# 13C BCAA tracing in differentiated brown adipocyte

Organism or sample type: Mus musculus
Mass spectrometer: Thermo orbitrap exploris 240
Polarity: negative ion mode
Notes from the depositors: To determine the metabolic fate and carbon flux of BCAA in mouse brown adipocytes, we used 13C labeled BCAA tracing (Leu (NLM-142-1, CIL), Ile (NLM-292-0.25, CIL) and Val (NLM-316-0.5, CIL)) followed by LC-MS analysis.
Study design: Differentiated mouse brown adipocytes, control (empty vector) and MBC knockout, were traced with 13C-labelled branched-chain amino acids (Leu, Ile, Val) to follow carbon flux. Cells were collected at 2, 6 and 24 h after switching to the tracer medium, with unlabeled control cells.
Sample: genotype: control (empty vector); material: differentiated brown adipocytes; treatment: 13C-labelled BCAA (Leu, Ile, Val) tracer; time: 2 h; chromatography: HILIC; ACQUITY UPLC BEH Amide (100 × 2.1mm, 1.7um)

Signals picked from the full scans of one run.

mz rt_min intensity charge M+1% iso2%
92.9280 3.68 1.3e6 - - -
190.0371 3.68 1.3e6 1 7 -
117.0558 3.70 7.3e6 1 5 -
89.0244 3.70 2.8e6 - - -
151.0613 3.70 2.8e6 - - -
122.0725 3.71 1.5e7 - - -
98.0248 3.71 7.3e6 1 13 25
98.0248 3.74 6.7e6 1 14 28
112.9857 3.74 3.3e6 1 2 1
192.0667 3.75 1.3e7 1 11 1
98.0248 3.76 7.3e6 - - -
146.9660 3.83 2.2e6 - - -
436.2833 3.88 1.8e6 1 23 3
98.0248 3.93 5.0e6 - - -
554.3467 3.94 3.5e6 1 30 5
115.0037 3.97 3.3e6 - - -
101.0244 3.99 1.3e6 - - -
115.0037 4.01 3.4e6 - - -
146.9660 4.01 2.1e6 - - -
98.0248 4.06 3.6e6 - - -
141.0170 4.07 1.4e6 - - -
134.0473 4.08 1.8e6 1 5 -
209.9491 4.10 3.0e6 1 12 14
101.0244 4.10 1.3e6 - - -
98.0248 4.15 1.9e6 - - -
146.9661 4.15 1.7e6 - - -
134.0474 4.17 1.4e6 - - -
151.0613 4.20 2.1e6 - - -
209.9491 4.21 2.3e6 - - -
146.9660 4.21 1.9e6 - - -
267.0736 4.29 1.4e6 1 12 -
89.0244 4.29 1.2e6 - - -
141.0170 4.35 1.4e6 - - -
115.0037 4.36 2.3e6 - - -
89.0244 4.39 1.4e8 1 13 2
132.0125 4.39 2.4e6 - - -
146.9660 4.39 2.1e6 - - -
89.0244 4.41 3.7e8 1 0 1
89.0244 4.42 4.4e8 1 0 1
202.0788 4.42 2.8e8 1 14 -
187.0420 4.42 6.1e7 1 8 1
186.0457 4.42 1.5e7 1 1 34
179.0562 4.42 2.7e6 1 11 -
201.0382 4.42 2.3e6 - - -
221.0124 4.42 1.3e6 1 9 -
89.0244 4.44 3.0e8 1 0 1
151.0613 4.46 2.1e6 - - -
89.0244 4.48 1.5e8 - - -
209.9491 4.48 2.1e6 - - -
89.0244 4.51 7.2e7 - - -
146.9660 4.52 1.9e6 - - -
132.0126 4.54 4.5e6 - - -
115.0037 4.61 2.4e6 - - -
103.0401 4.62 2.1e6 1 4 -
187.0420 4.63 6.4e6 1 7 1
112.9857 4.63 1.6e6 - - -
186.0456 4.63 1.6e6 - - -
115.0038 4.70 1.7e6 - - -
151.0613 4.72 1.9e6 - - -
112.9857 4.79 1.5e6 - - -
134.0473 4.84 1.5e6 - - -
89.0244 4.96 5.4e6 - - -
151.0613 4.96 2.1e6 - - -
134.0473 4.96 2.0e6 - - -
112.9857 4.96 1.8e6 - - -
164.0717 4.97 4.5e7 1 10 -
172.1219 4.97 7.9e6 1 9 -
141.0170 5.01 1.6e6 - - -
136.1071 5.01 1.5e6 1 7 -
217.0031 5.01 1.3e6 - - -
89.0244 5.04 5.8e6 - - -
179.0561 5.04 2.0e6 1 7 -
136.1075 5.05 5.3e7 1 1 -
135.1042 5.05 2.6e6 1 18 11
261.0552 5.05 1.4e6 1 13 4
136.1075 5.06 6.4e7 1 0 -
215.0329 5.06 9.9e6 1 6 32
242.0519 5.06 6.8e6 1 7 2
89.0245 5.06 5.7e6 - - -
130.0874 5.06 4.1e6 1 7 11
316.1711 5.06 1.8e6 1 7 -
398.1666 5.13 1.7e6 1 19 -
218.1034 5.15 1.1e8 - - -
437.2139 5.15 4.4e7 1 20 3
89.0244 5.15 5.1e6 - - -
151.0613 5.15 2.1e6 - - -
303.0812 5.15 1.5e6 1 11 -
217.0031 5.15 1.4e6 - - -
459.1960 5.15 1.4e6 1 26 -
300.1066 5.15 1.2e6 1 13 -
112.9856 5.19 1.9e6 - - -
437.2139 5.22 5.3e7 1 20 2
136.1075 5.22 3.4e7 1 1 1
281.0992 5.22 3.0e7 1 9 2
445.1998 5.22 1.4e6 1 17 -
202.0788 5.23 1.9e8 1 14 -
218.1034 5.23 1.5e8 1 10 1
254.0802 5.23 1.1e7 1 8 32
322.0774 5.23 1.4e6 1 6 -
136.1075 5.25 7.2e7 1 0 -
135.1043 5.25 3.8e6 1 10 8
130.0874 5.25 3.1e6 1 7 -
222.1348 5.25 1.4e6 1 9 -
112.9856 5.26 1.7e6 - - -
89.0244 5.30 9.5e6 - - -
112.9858 5.30 1.9e6 - - -
89.0244 5.33 8.8e6 - - -
272.0712 5.33 4.0e6 1 11 4
112.9857 5.33 1.9e6 - - -
148.0438 5.36 2.9e6 1 8 7
146.9660 5.36 1.7e6 - - -
112.9857 5.39 2.1e6 - - -
289.1018 5.41 6.0e6 1 15 4
333.0918 5.41 2.7e6 1 16 4
217.0031 5.41 2.0e6 - - -
201.0257 5.41 1.4e6 - - -
396.0869 5.41 1.3e6 1 18 -
112.9856 5.44 2.1e6 - - -
141.0171 5.46 1.9e6 - - -
146.9660 5.47 1.3e6 - - -
89.0245 5.48 3.8e6 - - -
307.1124 5.51 3.3e6 - - -
124.0073 5.54 1.3e6 - - -
151.0612 5.57 1.6e6 - - -
217.0298 5.58 5.8e6 - - -
180.0594 5.58 1.6e6 - - -
249.0221 5.60 1.1e7 1 4 10
113.0245 5.60 3.2e6 - - -
499.0514 5.60 2.7e6 1 8 19
119.9762 5.60 1.8e6 - - -
624.0662 5.60 1.3e6 1 14 20
124.0074 5.61 9.3e7 1 2 4
304.0709 5.61 2.8e7 1 8 5
112.9858 5.61 1.4e6 - - -
180.0664 5.63 3.7e6 - - -
271.0041 5.63 2.7e6 - - -
215.0328 5.64 2.4e7 - - -
242.0518 5.64 1.3e7 1 7 2
120.0295 5.64 3.3e6 - - -
135.0299 5.64 2.9e6 - - -
146.0459 5.64 1.5e6 - - -
121.0885 5.65 5.7e7 - - -
202.0788 5.65 4.9e7 1 14 -
360.1295 5.65 4.0e7 1 16 2
301.1520 5.65 1.8e7 1 7 2
89.0244 5.65 1.4e7 - - -
113.0245 5.65 4.3e6 - - -
116.0718 5.65 3.0e6 1 5 -
120.0852 5.65 2.3e6 - - -
383.1221 5.65 1.6e6 - - -
181.0698 5.65 1.6e6 1 4 -
128.0353 5.65 1.5e6 1 12 10
262.0698 5.67 1.6e6 1 13 -
196.0615 5.67 1.3e6 1 10 -
71.0139 5.68 6.5e6 - - -
308.0989 5.68 5.6e6 1 15 7
120.0295 5.68 5.6e6 1 9 -
180.0602 5.68 2.0e6 - - -
151.0612 5.68 1.7e6 - - -
117.0194 5.68 1.4e6 1 8 -
119.0350 5.71 8.5e6 - - -
136.1075 5.71 1.3e6 - - -
289.0613 5.73 2.3e6 1 10 6
89.0244 5.74 2.4e7 1 4 1
239.0773 5.74 1.4e7 1 10 2
101.0245 5.74 8.7e6 1 5 -
224.0677 5.74 2.9e6 1 11 3
141.0170 5.74 2.6e6 - - -
87.0087 5.74 1.8e6 1 4 -
179.0561 5.76 5.8e7 1 7 1
367.1049 5.76 1.9e7 1 12 2
161.0455 5.76 9.9e6 1 7 1
113.0245 5.76 9.2e6 1 5 -
359.1191 5.76 5.7e6 1 12 -
143.0350 5.76 5.3e6 1 8 -
366.1085 5.76 4.9e6 1 15 48
120.0295 5.76 3.1e6 - - -
217.0031 5.76 2.9e6 1 6 -
181.0288 5.76 2.8e6 1 5 -
547.1687 5.76 2.5e6 1 21 5
131.0350 5.76 2.4e6 1 5 -
149.0456 5.76 1.9e6 1 5 -
253.0566 5.76 1.3e6 1 11 -
89.0244 5.77 1.8e7 1 5 1
101.0244 5.77 9.6e6 1 5 -
141.0170 5.77 2.9e6 - - -
215.0328 5.79 1.0e8 1 7 33
275.0540 5.79 1.2e6 - - -
287.0522 5.80 3.0e6 1 10 2
114.0561 5.83 1.2e6 1 8 8
121.0885 5.84 3.7e6 - - -
135.0299 5.86 3.0e6 1 5 1
89.0244 5.88 4.1e6 - - -
141.0170 5.88 2.0e6 - - -
134.0473 5.92 2.6e6 - - -
142.9752 5.94 1.9e6 1 7 11
151.0613 5.94 1.6e6 - - -
156.9908 5.97 1.9e8 1 0 8
202.0788 5.97 5.0e7 1 14 -
352.9444 5.97 3.6e7 1 9 21
